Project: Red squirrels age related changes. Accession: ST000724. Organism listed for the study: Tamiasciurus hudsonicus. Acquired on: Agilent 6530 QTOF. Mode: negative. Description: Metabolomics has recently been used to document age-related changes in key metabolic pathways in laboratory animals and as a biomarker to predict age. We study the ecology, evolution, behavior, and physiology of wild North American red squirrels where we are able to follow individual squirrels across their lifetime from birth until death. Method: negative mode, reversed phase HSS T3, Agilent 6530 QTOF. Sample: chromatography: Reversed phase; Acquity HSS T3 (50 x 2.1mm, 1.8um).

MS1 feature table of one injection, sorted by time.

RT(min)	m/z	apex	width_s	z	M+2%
23.45	411.348	1.7e3	3	-	-
23.46	738.508	4.0e3	9	1	-
23.46	978.531	2.2e3	12	1	-
23.46	675.455	1.7e3	4	-	-
23.47	910.544	6.1e3	12	-	-
23.47	676.415	2.2e3	4	-	-
23.47	740.519	1.8e3	10	-	-
23.47	900.520	1.7e3	13	1	-
23.47	856.547	1.6e3	6	1	-
23.47	583.377	5.8e3	3	1	39
23.47	174.956	4.8e3	49	-	-
23.47	705.517	3.5e3	3	-	-
23.47	678.412	1.6e3	5	-	-
23.48	629.365	1.7e3	3	-	-
23.49	529.426	9.6e3	8	1	-
23.49	605.407	6.3e3	3	-	-
23.49	665.446	2.7e3	11	1	-
23.49	673.394	2.5e3	4	-	-
23.49	656.380	2.2e3	9	-	-
23.49	606.402	2.2e3	3	-	-
23.49	561.385	2.0e3	5	-	-
23.49	607.397	1.6e3	3	-	-
23.50	519.406	4.1e3	3	1	-
23.50	479.410	2.4e3	8	1	-
23.50	646.354	2.3e3	3	-	-
23.50	858.563	2.0e3	5	1	-
23.50	132.941	1.9e3	9	-	-
23.50	581.511	1.7e3	8	1	-
23.51	569.476	1.9e3	5	-	-
23.51	972.575	1.7e3	4	-	-
23.52	894.571	5.1e3	4	1	-
23.52	904.598	4.7e3	3	1	17
23.52	641.452	2.8e3	3	1	42
23.52	651.479	1.9e3	5	-	-
23.52	102.949	1.6e3	11	-	-
23.52	677.402	1.5e3	4	-	-
23.52	764.524	5.0e3	13	1	-
23.52	597.453	4.0e3	10	1	-
23.52	828.574	3.6e3	8	1	-
23.53	489.215	3.6e3	24	-	-
23.53	627.405	2.7e3	3	-	-
23.54	637.433	2.5e3	3	1	-
23.55	852.572	1.9e3	7	1	-
23.55	748.513	1.8e3	4	1	53
23.55	102.945	1.7e3	10	-	-
23.56	551.456	2.6e3	3	-	-
23.56	593.474	2.4e3	5	-	-
23.57	505.425	3.8e3	8	1	-
23.57	716.528	2.5e3	3	-	-
23.57	706.500	2.4e3	3	-	-
23.57	610.442	1.7e3	4	-	-
23.57	591.461	3.2e3	11	-	-
23.57	761.544	2.9e3	4	-	-
23.57	595.484	2.1e3	8	1	-
23.57	829.571	1.5e3	5	-	-
23.57	449.317	1.4e3	4	-	-
23.58	731.534	3.0e3	4	-	-
23.58	762.534	1.8e3	3	1	-
23.58	701.491	1.6e3	4	-	-
23.59	914.574	9.7e3	4	1	18
23.59	836.556	9.2e3	3	1	45
23.59	982.560	3.4e3	4	1	20
23.59	904.550	2.6e3	4	1	46
23.59	758.532	2.1e3	2	1	29
23.59	682.391	1.8e3	12	-	-
23.60	555.442	6.4e3	10	1	-
23.60	437.364	4.5e3	4	1	-
23.60	766.532	1.8e3	8	1	-
23.61	589.436	1.6e3	4	-	-
23.61	487.306	1.5e3	20	-	-
23.61	732.555	1.5e3	2	-	-
23.61	497.340	1.4e3	4	-	-
23.62	433.236	4.7e3	24	-	-
23.62	854.591	2.9e3	11	1	-
23.62	636.460	2.8e3	4	1	-
23.62	768.541	2.3e3	4	1	-
23.62	381.337	1.8e3	3	-	-
23.63	667.470	1.1e4	4	1	40
23.63	894.587	6.7e3	6	1	-
23.63	551.465	4.1e3	6	-	-
23.63	552.468	2.4e3	5	-	-
23.64	938.573	3.1e3	9	1	26
23.65	917.482	1.5e3	6	-	-
23.66	855.516	6.6e3	4	1	-
23.66	777.495	5.5e3	4	-	-
23.66	742.547	4.3e3	3	1	20
23.66	806.524	2.9e3	4	1	-
23.66	440.224	2.5e3	3	-	-
23.66	849.493	2.5e3	4	1	-
23.66	923.506	2.2e3	5	1	-
23.66	805.485	2.0e3	4	-	-
23.66	659.512	1.4e3	4	1	-
23.66	675.479	1.4e3	7	-	-
23.67	484.251	7.2e3	3	1	13
23.67	379.283	2.7e3	2	-	-
23.67	845.488	2.4e3	4	-	-
23.67	732.527	2.2e3	3	1	45
23.67	651.483	1.9e3	7	1	-
23.67	459.230	1.7e3	5	1	56
23.69	860.557	2.9e3	8	-	-
